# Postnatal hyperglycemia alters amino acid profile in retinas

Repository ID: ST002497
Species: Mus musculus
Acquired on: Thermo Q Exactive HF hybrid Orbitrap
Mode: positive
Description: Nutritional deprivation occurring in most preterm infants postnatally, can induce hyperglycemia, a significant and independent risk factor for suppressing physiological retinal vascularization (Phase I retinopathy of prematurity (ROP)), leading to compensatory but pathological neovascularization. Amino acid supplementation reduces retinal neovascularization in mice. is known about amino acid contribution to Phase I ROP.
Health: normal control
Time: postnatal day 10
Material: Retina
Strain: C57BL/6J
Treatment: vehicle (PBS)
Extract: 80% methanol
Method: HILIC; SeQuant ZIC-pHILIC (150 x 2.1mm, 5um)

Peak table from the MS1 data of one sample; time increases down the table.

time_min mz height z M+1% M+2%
12.59 207.972 9.2e4 - - -
12.59 134.081 7.8e4 - - -
12.59 263.967 4.4e4 - - -
12.59 263.030 3.2e4 - - -
12.59 378.017 3.2e4 - - -
12.61 235.092 1.6e5 1 8 -
12.61 241.985 1.2e5 - - -
12.61 330.073 1.0e5 - - -
12.61 348.991 5.2e4 - - -
12.61 309.138 4.8e4 - - -
12.61 273.119 3.7e4 - - -
12.61 303.177 3.5e4 - - -
12.61 394.027 2.2e4 - - -
12.63 250.051 4.3e4 - - -
12.63 270.100 3.3e4 - - -
12.63 347.074 2.2e4 - - -
12.66 327.009 1.8e5 1 5 -
12.66 241.049 1.7e5 1 6 -
12.66 364.994 9.2e4 - - -
12.66 172.072 8.2e4 - - -
12.66 468.029 7.3e4 - - -
12.66 304.100 5.6e4 - - -
12.66 179.982 3.1e4 - - -
12.66 347.167 2.9e4 - - -
12.66 386.976 2.8e4 - - -
12.68 106.087 2.4e5 1 3 -
12.68 205.035 2.3e5 1 4 -
12.68 277.139 1.2e5 1 11 -
12.68 156.112 5.8e4 - - -
12.68 272.135 4.6e4 - - -
12.68 488.003 4.1e4 - - -
12.68 262.026 2.9e4 - - -
12.68 275.171 2.8e4 - - -
12.68 158.129 2.5e4 - - -
12.68 609.048 2.4e4 - - -
12.68 382.068 2.4e4 - - -
12.68 248.160 2.3e4 - - -
12.68 161.993 2.1e4 - - -
12.70 446.046 2.2e5 1 6 -
12.70 343.012 1.9e5 - - -
12.70 565.084 1.1e5 1 10 -
12.70 325.092 9.5e4 - - -
12.70 466.021 8.7e4 - - -
12.70 587.066 6.2e4 - - -
12.70 120.966 5.8e4 - - -
12.70 212.150 4.2e4 - - -
12.70 706.104 2.4e4 - - -
12.70 607.040 2.3e4 - - -
12.73 141.996 1.3e5 - - -
12.73 142.057 1.2e5 - - -
12.73 282.118 1.2e5 1 14 -
12.73 212.040 4.2e4 - - -
12.73 685.043 2.5e4 - - -
12.75 353.114 1.9e5 1 8 -
12.75 257.153 1.1e5 1 10 -
12.75 281.103 7.8e4 - - -
12.75 184.119 6.5e4 - - -
12.75 544.023 2.9e4 - - -
12.75 663.061 2.7e4 - - -
12.75 233.026 2.3e4 - - -
12.77 143.030 2.6e5 - - -
12.77 230.095 8.4e4 - - -
12.77 372.045 5.8e4 - - -
12.77 212.151 5.0e4 - - -
12.77 535.147 3.5e4 - - -
12.77 403.004 3.3e4 - - -
12.77 545.987 3.3e4 - - -
12.77 606.098 3.2e4 - - -
12.77 444.960 2.3e4 - - -
12.77 522.041 2.2e4 - - -
12.79 465.078 1.6e5 1 12 -
12.79 262.103 1.4e5 1 10 -
12.79 278.124 1.4e5 1 15 -
12.79 97.029 1.1e5 - - -
12.79 422.978 5.0e4 - - -
12.79 143.023 3.3e4 - - -
12.79 271.105 2.4e4 - - -
12.79 241.031 2.3e4 - - -
12.79 487.060 2.3e4 - - -
12.79 384.025 2.1e4 - - -
12.82 221.077 8.2e4 - - -
12.82 283.967 4.8e4 - - -
12.82 213.015 3.2e4 - - -
12.82 381.022 2.2e4 - - -
12.82 500.981 2.1e4 - - -
12.85 310.086 4.0e4 - - -
12.85 276.084 3.1e4 - - -
12.87 338.076 1.5e5 1 8 -
12.87 309.094 1.1e5 1 10 -
12.87 346.041 9.9e4 1 10 -
12.87 299.970 9.1e4 - - -
12.87 261.985 5.5e4 - - -
12.87 321.952 4.1e4 - - -
12.87 422.036 3.9e4 - - -
12.87 240.003 3.5e4 - - -
12.87 227.574 2.6e4 - - -
12.87 359.962 2.4e4 - - -
12.89 274.071 3.1e4 - - -
12.92 402.056 3.8e4 - - -
12.92 248.087 2.5e4 - - -
12.94 379.936 6.0e4 - - -
12.96 270.064 8.1e4 - - -
12.96 98.985 6.9e4 - - -
12.96 116.011 6.0e4 - - -
12.96 212.039 3.4e4 - - -
12.96 459.903 2.4e4 - - -
12.96 499.895 2.2e4 - - -
12.98 109.029 1.1e5 - - -
12.98 278.063 6.7e4 - - -
12.98 401.918 4.2e4 - - -
12.98 353.920 4.1e4 - - -
12.98 140.011 2.8e4 - - -
12.98 273.954 2.3e4 - - -
13.01 176.961 2.3e5 - - -
13.01 335.073 8.2e4 1 11 -
13.01 336.894 5.3e4 - - -
13.01 358.876 3.9e4 - - -
13.01 338.085 3.0e4 - - -
13.01 263.052 2.5e4 - - -
13.01 414.897 2.3e4 - - -
13.01 357.055 2.1e4 - - -
13.03 256.927 1.3e5 - - -
13.05 278.909 8.9e4 - - -
13.05 88.113 4.4e4 - - -
13.05 193.988 3.8e4 - - -
13.05 171.005 2.4e4 - - -
13.05 254.938 2.2e4 - - -
13.07 279.686 5.2e4 2 30 -
13.07 218.943 2.5e4 - - -
13.07 217.988 2.3e4 - - -
13.07 436.879 2.2e4 - - -
13.07 316.894 2.1e4 - - -
13.12 240.925 8.9e4 - - -
13.12 338.902 4.2e4 - - -
13.12 478.835 3.0e4 - - -
13.14 233.113 9.1e4 - - -
13.14 380.858 5.6e4 - - -
13.14 212.149 3.1e4 - - -
13.17 261.037 1.8e5 1 5 -
13.17 283.019 1.3e5 1 7 -
13.17 243.026 1.2e5 - - -
13.17 306.095 3.4e4 - - -
13.17 257.089 2.2e4 - - -
13.19 948.466 4.8e4 - - -
13.23 273.037 1.9e5 1 7 -
13.23 313.029 1.9e5 1 8 -
13.23 219.005 1.2e5 - - -
13.23 237.016 1.2e5 1 8 -
13.23 308.074 6.6e4 - - -
13.23 469.050 5.6e4 - - -
13.23 291.047 5.3e4 - - -
13.23 948.215 5.0e4 2 64 -
13.23 529.985 4.8e4 - - -
13.23 336.105 3.9e4 - - -
13.23 389.132 3.7e4 - - -
13.23 101.108 3.5e4 - - -
13.23 212.040 3.2e4 - - -
13.23 290.063 3.1e4 - - -
13.23 525.030 2.5e4 - - -
13.23 255.026 2.4e4 - - -
13.23 329.156 2.3e4 - - -
13.25 947.964 2.5e4 1 68 -
13.28 303.047 6.6e4 - - -
13.28 316.079 3.4e4 - - -
13.28 321.058 2.7e4 - - -
13.28 232.140 2.7e4 - - -
13.30 343.040 3.7e4 - - -
13.30 218.125 2.1e4 - - -
13.33 205.082 5.4e4 - - -
13.35 212.038 4.4e4 - - -
13.35 522.203 3.5e4 - - -
13.35 184.028 2.8e4 - - -
13.35 527.158 2.4e4 - - -
13.37 589.045 2.3e5 1 17 5
13.37 276.155 1.1e5 1 12 -
13.37 611.027 5.9e4 1 16 -
13.37 665.040 5.0e4 1 26 -
13.37 567.063 2.5e4 - - -
13.37 97.029 2.1e4 - - -
13.40 359.085 4.7e4 - - -
13.40 687.022 3.3e4 - - -
13.40 184.118 2.9e4 - - -
13.42 268.102 2.5e5 1 11 -
13.42 426.991 8.2e4 - - -
13.42 484.117 8.1e4 1 15 -
13.42 323.011 4.6e4 - - -
13.42 212.150 4.4e4 - - -
13.42 562.155 4.0e4 1 25 -
13.42 190.118 3.5e4 - - -
13.42 502.986 2.6e4 - - -
13.42 213.095 2.3e4 - - -
13.42 231.011 2.1e4 - - -
13.44 383.116 8.9e4 1 11 -
13.44 233.149 7.2e4 - - -
13.44 176.038 3.9e4 - - -
13.44 219.134 2.9e4 - - -
13.47 274.014 4.6e4 - - -
13.49 245.056 7.6e4 - - -
13.49 88.022 3.0e4 - - -
13.52 304.161 2.3e5 1 11 -
13.52 366.096 2.2e4 - - -
13.54 191.066 1.5e5 1 5 -
13.54 262.139 2.5e4 - - -
13.56 212.040 3.8e4 - - -
13.56 210.097 3.0e4 - - -
13.56 319.113 2.3e4 - - -
13.58 617.949 8.0e4 - - -
13.58 405.161 7.9e4 1 18 -
13.58 462.042 7.2e4 1 11 -
13.58 618.199 5.0e4 - - -
13.58 505.084 4.5e4 - - -
13.58 522.009 4.4e4 - - -
13.58 543.991 3.3e4 - - -
13.58 705.940 2.6e4 - - -
13.61 618.074 6.2e4 - - -
13.63 727.123 2.5e5 1 26 5
13.63 442.042 1.1e5 - - -
13.63 749.106 9.0e4 1 24 -
13.63 365.062 8.6e4 - - -
13.63 706.083 4.5e4 - - -
13.63 364.189 4.1e4 - - -
13.63 363.937 4.0e4 - - -
13.63 464.024 3.6e4 - - -
13.63 706.369 3.0e4 - - -
13.63 538.083 2.8e4 - - -
13.63 409.123 2.6e4 - - -
13.63 575.153 2.4e4 - - -
13.63 603.983 2.1e4 - - -
13.65 506.006 7.3e4 - - -
13.65 484.024 3.8e4 - - -
13.65 334.124 3.7e4 - - -
13.65 402.021 2.3e4 - - -
13.68 408.029 8.8e4 - - -
13.68 617.823 5.0e4 2 61 -
13.68 706.226 3.2e4 - - -
13.68 617.697 3.2e4 - - -
13.68 290.145 2.9e4 - - -
13.68 373.046 2.6e4 - - -
13.72 313.111 2.1e4 - - -
13.74 372.544 1.0e5 - - -
13.74 744.083 6.7e4 1 33 -
13.74 177.050 5.7e4 - - -
13.74 199.032 4.0e4 - - -
13.74 624.095 3.3e4 - - -
13.74 618.449 2.9e4 - - -
13.74 646.077 2.5e4 - - -
13.74 668.156 2.3e4 - - -
13.74 690.139 2.2e4 - - -
13.80 305.192 2.6e4 - - -
13.82 225.016 2.0e5 1 5 -
13.82 243.026 1.5e5 - - -
13.82 127.039 1.2e5 - - -
13.82 287.087 7.8e4 - - -
13.82 98.985 7.4e4 - - -
13.82 207.005 4.3e4 - - -
13.82 140.011 2.7e4 - - -
13.82 339.014 2.2e4 - - -
13.84 84.045 1.5e5 - - -
13.84 343.053 1.5e5 1 12 8
13.84 408.161 8.3e4 1 18 -
13.84 538.168 5.8e4 1 21 -
13.84 447.038 5.1e4 - - -
13.84 581.194 4.6e4 1 29 -
13.84 306.095 4.6e4 - - -
13.84 102.055 4.2e4 - - -
13.84 587.110 4.0e4 - - -
13.84 402.977 3.9e4 - - -
13.84 322.124 2.6e4 - - -
13.84 475.203 2.5e4 - - -
13.84 360.996 2.5e4 - - -
13.84 351.153 2.3e4 - - -
13.84 320.108 2.3e4 - - -
13.84 337.171 2.1e4 - - -
13.87 299.085 1.8e5 1 10 -
13.87 349.061 6.0e4 - - -
13.89 352.117 2.8e4 - - -
13.91 263.087 6.9e4 - - -
13.91 282.100 3.1e4 - - -
13.91 277.188 2.6e4 - - -
13.91 309.165 2.1e4 - - -
13.94 449.077 2.6e5 1 12 8
13.94 404.025 1.4e5 1 10 -
13.94 453.084 1.3e5 1 13 9
13.94 471.059 3.4e4 - - -
13.98 426.007 4.0e4 - - -
14.00 347.167 3.1e4 - - -
14.00 314.090 2.7e4 - - -
14.00 187.000 2.6e4 - - -
14.00 334.035 2.4e4 - - -
14.05 627.175 2.4e4 - - -
14.07 300.891 5.6e4 - - -
14.07 291.082 5.4e4 - - -
14.07 336.140 2.8e4 - - -
14.10 220.925 1.1e5 - - -
14.10 105.043 7.5e4 - - -
14.10 183.974 6.0e4 - - -
14.10 313.064 4.5e4 - - -
14.10 146.165 2.2e4 - - -
14.12 262.906 1.4e5 - - -
14.12 243.074 9.4e4 - - -
14.12 537.099 6.2e4 2 39 -
14.12 290.098 4.8e4 - - -
14.12 330.072 4.0e4 - - -
14.12 186.912 4.0e4 - - -
14.12 249.071 3.4e4 - - -
14.12 265.056 3.1e4 - - -
14.12 284.888 2.6e4 - - -
14.14 164.930 2.2e5 - - -
14.14 217.950 3.7e4 - - -
14.14 340.884 3.6e4 - - -
14.14 137.984 2.9e4 - - -
14.14 382.865 2.8e4 - - -
14.17 104.127 1.2e5 - - -
14.17 114.128 6.7e4 - - -
14.17 205.118 3.2e4 - - -
14.19 128.954 2.6e5 - - -
14.19 218.984 4.7e4 - - -
14.19 242.907 3.3e4 - - -
14.24 75.100 1.5e5 - - -
14.24 74.108 5.1e4 - - -
14.26 198.943 7.6e4 - - -
14.26 239.932 2.6e4 - - -
14.26 319.161 2.4e4 - - -
14.28 260.020 4.3e4 - - -
14.28 318.892 2.8e4 - - -
14.28 168.946 2.1e4 - - -
14.31 164.920 8.5e4 - - -
14.31 262.897 6.5e4 - - -
14.33 238.038 1.6e5 - - -
14.33 262.887 5.3e4 - - -
14.33 355.018 2.1e4 - - -
14.35 240.915 2.2e4 - - -
14.37 621.193 1.1e5 - - -
14.37 74.085 4.9e4 - - -
14.37 166.097 2.6e4 - - -
14.39 709.935 1.3e5 - - -
14.39 710.221 9.2e4 - - -
14.39 621.570 8.0e4 - - -
14.39 484.276 5.0e4 - - -
14.39 827.924 4.1e4 2 100 -
14.39 827.755 3.3e4 - - -
14.39 621.820 2.9e4 - - -
14.39 213.094 2.1e4 - - -
14.42 104.165 1.3e5 - - -
14.42 277.103 9.6e4 - - -
14.42 262.050 7.2e4 - - -
14.42 710.508 5.8e4 - - -
14.42 89.108 3.3e4 - - -
14.42 258.662 2.9e4 - - -
14.42 103.815 2.2e4 - - -
14.45 257.152 1.7e5 - - -
14.45 621.444 9.8e4 - - -
14.45 105.091 8.2e4 - - -
14.45 103.816 4.5e4 3 32 -
14.45 594.184 3.4e4 - - -
14.45 679.105 3.0e4 - - -
14.45 104.236 2.8e4 - - -
14.45 263.143 2.7e4 - - -
14.47 243.645 5.5e4 - - -
14.47 98.072 2.4e4 - - -
14.49 710.078 1.8e5 - - -
14.49 657.123 1.2e5 1 20 -
14.49 828.257 7.5e4 - - -
14.49 675.073 5.0e4 - - -
14.49 212.150 5.0e4 - - -
14.49 613.432 4.6e4 - - -
14.49 275.567 4.1e4 - - -
14.49 876.117 3.1e4 - - -
14.49 400.244 3.1e4 - - -
14.49 679.068 3.0e4 - - -
14.49 677.069 2.8e4 - - -
14.51 262.139 2.4e5 - - -
14.51 711.126 2.2e5 - - -
14.51 234.077 2.2e5 1 11 -
14.51 290.145 1.9e5 1 14 -
14.51 709.793 1.5e5 - - -
14.51 733.108 1.3e5 1 30 -
14.51 484.117 8.5e4 - - -
14.51 249.071 8.5e4 - - -
14.51 709.648 7.3e4 1 42 -
14.51 185.076 5.8e4 - - -
14.51 621.069 5.6e4 - - -
14.51 657.149 5.6e4 - - -
14.51 590.089 5.2e4 - - -
14.51 248.076 4.8e4 - - -
14.51 612.887 4.7e4 - - -
14.51 613.439 3.8e4 - - -
14.51 651.105 3.8e4 - - -
14.51 713.121 3.4e4 - - -
14.51 993.708 3.1e4 - - -
14.51 326.056 2.9e4 - - -
14.51 968.220 2.8e4 - - -
14.51 930.726 2.8e4 - - -
14.51 993.307 2.6e4 - - -
14.51 250.051 2.5e4 - - -
14.51 148.097 2.4e4 - - -
14.51 706.108 2.4e4 - - -
14.51 628.324 2.2e4 - - -
14.51 904.794 2.1e4 - - -
14.53 828.090 8.0e4 - - -
